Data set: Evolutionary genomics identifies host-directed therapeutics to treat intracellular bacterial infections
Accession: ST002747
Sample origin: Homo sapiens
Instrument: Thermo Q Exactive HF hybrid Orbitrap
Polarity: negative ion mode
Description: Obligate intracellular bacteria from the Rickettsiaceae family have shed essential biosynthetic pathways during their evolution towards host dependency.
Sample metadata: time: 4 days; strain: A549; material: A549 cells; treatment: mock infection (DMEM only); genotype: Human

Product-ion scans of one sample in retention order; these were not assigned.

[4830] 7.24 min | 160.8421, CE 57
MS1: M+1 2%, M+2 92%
# m/z, int %
160.7995, 1.10
160.8422, 100.00
160.8754, 1.66

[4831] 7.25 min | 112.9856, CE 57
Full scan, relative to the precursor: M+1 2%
# m/z, int %
68.9958, 100.00
112.9861, 3.27

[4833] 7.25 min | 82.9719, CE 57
# m/z, int %
50.1258, 100.00
56.1068, 91.06
58.1639, 85.50
59.2222, 85.74

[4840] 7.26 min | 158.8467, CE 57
# m/z, int %
72.0883, 1.43
93.7466, 1.14
103.5303, 1.05
110.3152, 1.24
118.4501, 1.20
130.4550, 1.06
151.2873, 1.20
158.8467, 100.00

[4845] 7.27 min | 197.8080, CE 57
# m/z, int %
160.8421, 36.21
162.8391, 100.00
197.8079, 83.69

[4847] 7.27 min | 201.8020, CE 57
# m/z, int %
164.8361, 100.00
166.8332, 33.57
184.8767, 3.22
201.8020, 74.71

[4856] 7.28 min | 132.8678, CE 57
# m/z, int %
56.0817, 0.54
132.8678, 100.00

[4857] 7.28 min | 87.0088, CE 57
# m/z, int %
62.5658, 32.23
87.0088, 100.00

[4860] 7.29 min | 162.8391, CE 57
# m/z, int %
162.8045, 1.46
162.8391, 100.00
162.8827, 0.73

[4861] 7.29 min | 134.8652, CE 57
# m/z, int %
134.8413, 1.44
134.8653, 100.00
134.8940, 1.96

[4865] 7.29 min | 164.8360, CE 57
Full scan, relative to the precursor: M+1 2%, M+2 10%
# m/z, int %
164.8031, 1.61
164.8102, 0.65
164.8361, 100.00
164.8759, 1.64

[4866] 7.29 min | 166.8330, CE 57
# m/z, int %
50.2909, 1.66
53.3384, 1.35
57.0418, 1.52
62.9763, 1.44
74.8666, 1.44
77.5601, 1.46
104.7295, 1.59
114.3833, 1.64
130.4890, 1.57
166.8332, 100.00

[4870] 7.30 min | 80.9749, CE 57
# m/z, int %
58.8199, 100.00

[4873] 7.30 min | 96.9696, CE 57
# m/z, int %
78.9590, 100.00
96.9696, 12.70

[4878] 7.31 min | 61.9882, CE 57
# m/z, int %
61.9882, 100.00

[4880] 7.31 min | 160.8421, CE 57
# m/z, int %
160.7981, 0.52
160.8102, 0.52
160.8175, 0.78
160.8421, 100.00
160.8759, 1.36
160.8783, 1.28

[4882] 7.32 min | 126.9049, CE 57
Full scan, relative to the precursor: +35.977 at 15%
# m/z, int %
62.9108, 1.39
79.0979, 1.10
126.9049, 100.00

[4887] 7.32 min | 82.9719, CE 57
# m/z, int %
55.9935, 73.88
65.9003, 74.85
66.0793, 71.78
67.9686, 75.88
77.0021, 100.00
79.0848, 91.36
79.0910, 88.67

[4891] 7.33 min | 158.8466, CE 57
# m/z, int %
92.9255, 0.97
158.8466, 100.00

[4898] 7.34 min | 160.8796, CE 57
# m/z, int %
160.7991, 0.95
160.8421, 100.00
160.8757, 1.64

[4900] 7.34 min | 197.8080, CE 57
# m/z, int %
160.8421, 36.65
162.8391, 100.00
197.8080, 80.81

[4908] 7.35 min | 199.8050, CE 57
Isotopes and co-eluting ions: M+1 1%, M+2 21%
# m/z, int %
162.8391, 79.79
164.8361, 72.66
199.8050, 100.00

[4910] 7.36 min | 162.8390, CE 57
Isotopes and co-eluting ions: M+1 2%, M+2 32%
# m/z, int %
162.7997, 1.55
162.8391, 100.00
162.8643, 0.90
162.8710, 1.30

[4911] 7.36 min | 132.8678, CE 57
# m/z, int %
132.8317, 0.77
132.8435, 1.87
132.8678, 100.00
132.8991, 1.74
133.0668, 0.55

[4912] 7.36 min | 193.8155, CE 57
# m/z, int %
158.8467, 100.00
193.8155, 53.96

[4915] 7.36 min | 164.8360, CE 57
# m/z, int %
96.9690, 0.58
164.8361, 100.00

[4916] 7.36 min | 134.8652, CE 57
# m/z, int %
134.8336, 1.46
134.8653, 100.00
134.8901, 1.79

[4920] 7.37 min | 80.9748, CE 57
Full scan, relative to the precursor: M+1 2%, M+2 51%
# m/z, int %
52.6381, 100.00
79.4465, 99.02

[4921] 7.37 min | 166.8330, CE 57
# m/z, int %
62.6062, 1.36
104.8052, 1.76
166.8332, 100.00

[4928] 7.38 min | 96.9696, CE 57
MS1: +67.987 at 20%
# m/z, int %
78.9590, 100.00
79.3096, 2.72
87.2974, 2.79
96.9693, 10.16

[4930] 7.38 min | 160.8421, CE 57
# m/z, int %
57.2600, 90.67
61.5444, 87.79
91.2058, 93.90
154.7024, 100.00

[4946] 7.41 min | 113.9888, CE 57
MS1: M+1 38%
# m/z, int %
56.3717, 90.48
61.8729, 88.62
61.9365, 92.53
73.0688, 93.95
90.2540, 83.74
108.4655, 100.00

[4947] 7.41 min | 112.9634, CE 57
# m/z, int %
52.3554, 17.22
56.2387, 18.05
60.0255, 17.25
68.9957, 100.00
71.1310, 18.69
94.9821, 20.09

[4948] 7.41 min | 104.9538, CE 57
# m/z, int %
58.7391, 77.98
59.5885, 83.20
63.4341, 84.28
76.9592, 100.00
92.2624, 76.51

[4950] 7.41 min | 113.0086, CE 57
# m/z, int %
68.9957, 100.00
84.9907, 40.01

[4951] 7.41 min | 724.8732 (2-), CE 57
# m/z, int %
112.9855, 100.00
180.9731, 10.33
248.9606, 31.81
316.9477, 42.85
384.9350, 23.41
452.9235, 10.55
520.9091, 3.27

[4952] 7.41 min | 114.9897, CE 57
# m/z, int %
72.8232, 84.13
83.8334, 100.00
89.9033, 90.43
104.9184, 98.73
112.0040, 87.40

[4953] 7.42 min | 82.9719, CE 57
# m/z, int %
62.4506, 78.86
72.0937, 100.00
81.1196, 82.42

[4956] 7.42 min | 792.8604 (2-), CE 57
# m/z, int %
112.9855, 100.00
180.9733, 12.37
220.6238, 2.58
248.9604, 32.23
316.9478, 37.13
384.9354, 31.81
452.9225, 22.20
520.9129, 9.59
588.8969, 5.12
656.8870, 2.85
724.8704, 2.32

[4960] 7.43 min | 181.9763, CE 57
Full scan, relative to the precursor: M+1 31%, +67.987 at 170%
# m/z, int %
62.0226, 18.93
89.0201, 17.49
110.0022, 17.64
112.9855, 74.76
113.9890, 100.00
125.0721, 19.14

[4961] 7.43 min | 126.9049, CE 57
# m/z, int %
51.3378, 1.49
57.8483, 1.51
62.6510, 1.63
109.9143, 1.42
126.9049, 100.00

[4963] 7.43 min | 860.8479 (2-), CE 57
# m/z, int %
161.1691, 3.64
180.9732, 39.09
201.4644, 3.60
248.9604, 65.53
300.1543, 3.66
316.9478, 100.00
384.9347, 78.27
452.9226, 64.21
508.6909, 3.66
520.9095, 43.33
588.8943, 27.10
656.8831, 15.70
724.8736, 6.71
792.8600, 9.85

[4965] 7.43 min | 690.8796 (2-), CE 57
# m/z, int %
112.9856, 100.00
180.9731, 13.82
210.5867, 3.78
248.9603, 36.96
311.0158, 4.29
316.9482, 32.98
384.9378, 26.27
452.9214, 14.95
520.9082, 11.47
588.8940, 4.74
784.0660, 4.16

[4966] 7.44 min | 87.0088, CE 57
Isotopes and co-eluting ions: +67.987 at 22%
# m/z, int %
72.1947, 100.00

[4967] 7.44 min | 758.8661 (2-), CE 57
# m/z, int %
112.9856, 100.00
118.1285, 3.85
135.3053, 4.06
180.9732, 16.64
223.2842, 4.22
248.9604, 36.47
253.8380, 3.73
316.9473, 26.95
384.9346, 17.58
452.9240, 19.73
520.9114, 15.17
588.8973, 8.17
656.8816, 4.27
724.8779, 4.94

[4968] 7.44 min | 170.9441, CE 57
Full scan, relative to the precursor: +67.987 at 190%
# m/z, int %
53.7766, 13.71
55.4539, 13.17
62.9835, 12.15
65.1950, 11.90
77.5879, 14.01
79.7194, 11.96
102.9568, 100.00
128.4466, 12.29
128.6466, 12.62
155.3677, 11.71

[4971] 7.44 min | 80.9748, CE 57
# m/z, int %
52.0337, 93.55
56.9151, 75.29
59.0202, 85.06
62.0311, 76.03
63.0734, 73.49
64.8892, 77.59
67.0125, 100.00
67.0249, 81.88
71.9394, 86.87
75.9833, 88.18

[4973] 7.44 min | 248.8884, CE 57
# m/z, int %
112.9856, 100.00
180.9727, 2.72

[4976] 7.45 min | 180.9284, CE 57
# m/z, int %
112.9856, 100.00

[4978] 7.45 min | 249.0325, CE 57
# m/z, int %
112.9856, 100.00
180.9728, 2.55

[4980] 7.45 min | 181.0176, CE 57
# m/z, int %
112.9856, 100.00

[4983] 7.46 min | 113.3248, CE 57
# m/z, int %
51.2498, 93.07
64.7192, 100.00

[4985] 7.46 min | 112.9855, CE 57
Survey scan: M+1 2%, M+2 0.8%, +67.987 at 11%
# m/z, int %
66.6350, 78.76
66.7678, 100.00
66.9314, 83.11
94.4225, 85.69

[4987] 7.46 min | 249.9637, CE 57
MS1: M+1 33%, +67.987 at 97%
# m/z, int %
53.9862, 2.84
104.9229, 2.81
112.9856, 100.00
113.9889, 97.61
139.9823, 3.27
181.9765, 5.42

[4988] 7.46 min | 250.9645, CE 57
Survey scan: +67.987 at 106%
# m/z, int %
68.4898, 5.61
112.9857, 84.52
113.3319, 6.22
113.9888, 7.21
114.2250, 6.71
114.9898, 100.00

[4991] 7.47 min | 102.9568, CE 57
# m/z, int %
52.9845, 27.25
74.9618, 100.00

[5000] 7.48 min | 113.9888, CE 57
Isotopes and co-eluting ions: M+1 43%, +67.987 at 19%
# m/z, int %
58.8248, 78.91
104.1838, 80.27
104.9279, 100.00

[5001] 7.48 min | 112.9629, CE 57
# m/z, int %
68.0530, 36.30
68.9960, 32.45
78.9524, 36.74
84.9908, 100.00
104.9320, 44.68

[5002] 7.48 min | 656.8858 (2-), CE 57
# m/z, int %
112.9856, 100.00
180.9730, 10.17
248.9606, 51.27
316.9478, 46.46
384.9355, 17.02
452.9227, 4.45

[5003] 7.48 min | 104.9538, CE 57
# m/z, int %
51.8391, 100.00

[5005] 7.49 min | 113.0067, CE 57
# m/z, int %
53.3978, 3.00
68.9957, 35.84
83.7841, 3.15
84.9908, 100.00
98.3080, 3.15

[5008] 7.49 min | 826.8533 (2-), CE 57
# m/z, int %
180.9728, 62.65
194.2451, 7.38
248.9605, 100.00
274.8821, 8.23
316.9478, 77.88
379.9644, 7.79
384.9345, 47.07
452.9228, 57.28
520.9078, 46.39
588.8964, 53.12
656.8875, 37.62
724.8674, 14.04
792.8614, 13.15
1025.2815, 8.61

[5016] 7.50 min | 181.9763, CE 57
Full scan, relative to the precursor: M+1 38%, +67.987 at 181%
# m/z, int %
50.0431, 6.00
112.9856, 56.45
113.9888, 100.00
126.9853, 6.41
163.8315, 6.54

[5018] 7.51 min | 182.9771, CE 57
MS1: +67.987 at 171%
# m/z, int %
96.0542, 22.41
112.9853, 55.66
114.9895, 100.00
115.0392, 21.22

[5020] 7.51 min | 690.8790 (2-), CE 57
# m/z, int %
112.9855, 100.00
180.9730, 19.15
248.9605, 41.31
248.9883, 2.68
316.9477, 32.42
384.9352, 24.34
452.9213, 16.53
520.9097, 11.38
588.8987, 7.28
656.8818, 2.69

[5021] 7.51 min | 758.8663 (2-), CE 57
# m/z, int %
112.9856, 100.00
180.9727, 15.45
218.9911, 3.45
248.9608, 37.72
316.9481, 31.01
384.9352, 22.84
452.9232, 18.85
520.9101, 18.41
588.8996, 11.59
656.8877, 7.64
724.8702, 3.84
1119.1084, 2.11

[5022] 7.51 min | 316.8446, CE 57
# m/z, int %
112.9856, 100.00
180.9730, 9.94

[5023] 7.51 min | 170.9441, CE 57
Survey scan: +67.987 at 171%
# m/z, int %
50.9164, 15.81
57.0948, 16.33
70.6266, 14.89
72.4095, 15.06
73.2180, 12.84
74.1698, 18.93
79.4080, 15.44
102.9568, 100.00
111.0999, 16.14
118.4490, 14.95

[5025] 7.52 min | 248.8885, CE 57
# m/z, int %
112.9856, 100.00
180.9734, 2.90

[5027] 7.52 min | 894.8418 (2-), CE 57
# m/z, int %
180.9734, 48.19
194.7987, 6.45
248.9604, 100.00
316.9479, 52.73
384.9348, 31.03
452.9217, 32.57
520.9111, 28.08
588.9036, 36.65
656.8881, 33.50
724.8729, 24.02
792.8643, 31.47
860.8419, 16.86
928.8365, 7.83
999.6791, 7.07

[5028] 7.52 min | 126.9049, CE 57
# m/z, int %
58.4717, 2.05
75.4830, 1.81
83.0746, 1.89
126.9050, 100.00

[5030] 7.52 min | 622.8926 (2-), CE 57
# m/z, int %
105.4887, 5.35
112.2082, 5.24
112.9857, 100.00
157.5870, 5.09
166.3027, 6.15
180.9732, 14.11
220.3643, 10.46
248.9603, 32.96
316.9480, 34.55
384.9346, 19.79
452.9225, 12.74
466.6046, 5.79
520.9083, 8.11
614.2296, 5.88

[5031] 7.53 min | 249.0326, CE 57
# m/z, int %
112.9856, 100.00
180.9734, 2.30

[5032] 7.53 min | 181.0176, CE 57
# m/z, int %
112.9856, 100.00

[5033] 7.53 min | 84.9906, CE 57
# m/z, int %
63.1808, 93.46
68.9509, 100.00
73.7569, 96.48

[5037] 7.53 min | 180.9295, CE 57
# m/z, int %
112.9619, 2.21
112.9856, 100.00

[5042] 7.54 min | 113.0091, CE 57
# m/z, int %
50.5085, 43.53
74.1511, 56.84
79.9325, 48.49
84.9905, 100.00
103.7658, 41.92
104.4797, 54.79

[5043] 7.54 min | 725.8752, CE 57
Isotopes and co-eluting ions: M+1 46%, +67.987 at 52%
# m/z, int %
112.9857, 100.00
113.9887, 13.44
180.9723, 10.68
200.8367, 5.78
203.2250, 6.26
248.9603, 32.69
249.9641, 17.30
316.9469, 20.21
317.9517, 13.84
384.9403, 8.18
455.0541, 7.07

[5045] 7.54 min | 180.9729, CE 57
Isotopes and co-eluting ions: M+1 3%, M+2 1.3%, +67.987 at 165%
# m/z, int %
75.8041, 2.06
112.9856, 100.00

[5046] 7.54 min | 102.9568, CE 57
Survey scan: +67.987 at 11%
# m/z, int %
58.7459, 30.22
66.7963, 33.50
74.9619, 100.00
93.8821, 29.17

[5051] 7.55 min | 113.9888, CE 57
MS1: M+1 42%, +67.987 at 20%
# m/z, int %
52.9809, 75.54
54.2237, 83.11
59.3667, 78.27
68.1174, 91.99
68.7591, 75.83
69.2770, 100.00
69.3108, 81.15
71.7079, 80.27
75.8050, 83.98
76.7394, 79.35
92.2888, 96.97
104.9229, 91.11

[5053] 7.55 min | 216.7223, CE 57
# m/z, int %
52.9464, 79.69
73.1832, 81.64
75.4251, 77.69
94.5282, 76.17
131.2409, 76.71
166.7274, 100.00

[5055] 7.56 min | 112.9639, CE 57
# m/z, int %
51.4672, 36.94
73.5501, 35.08
84.9907, 100.00

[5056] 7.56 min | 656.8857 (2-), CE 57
# m/z, int %
112.9855, 100.00
180.9728, 10.22
248.9605, 59.81
316.9477, 52.15
384.9352, 20.45
452.9214, 5.51
520.9114, 2.14

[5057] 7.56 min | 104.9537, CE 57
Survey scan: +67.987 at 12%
# m/z, int %
58.7669, 93.55
73.8480, 100.00
76.9594, 85.01
84.0018, 94.14
84.9809, 84.81
87.7776, 97.80

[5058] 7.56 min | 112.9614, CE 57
# m/z, int %
53.8787, 3.06
54.2539, 2.79
59.3269, 2.86
68.9957, 28.98
84.9907, 100.00

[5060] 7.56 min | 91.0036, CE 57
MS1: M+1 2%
# m/z, int %
61.9564, 100.00
71.6129, 99.12

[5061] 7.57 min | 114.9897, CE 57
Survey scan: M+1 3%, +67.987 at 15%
# m/z, int %
56.0506, 82.13
58.8456, 77.29
59.6087, 78.08
82.7186, 100.00
103.1532, 88.23

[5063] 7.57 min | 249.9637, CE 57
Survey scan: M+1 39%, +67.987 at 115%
# m/z, int %
64.8305, 2.53
89.6986, 2.07
112.9856, 92.77
113.9890, 100.00
179.4254, 2.95
181.9769, 3.32

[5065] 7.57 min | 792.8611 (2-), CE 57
# m/z, int %
112.9856, 100.00
180.9729, 11.85
248.9606, 36.96
316.9476, 42.46
384.9354, 38.82
452.9228, 21.66
520.9103, 8.82
588.8968, 5.98
656.8826, 2.52
724.8718, 2.17

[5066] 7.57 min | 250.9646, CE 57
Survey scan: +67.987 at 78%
# m/z, int %
66.9771, 6.91
112.9858, 89.70
113.9885, 7.73
114.9898, 100.00
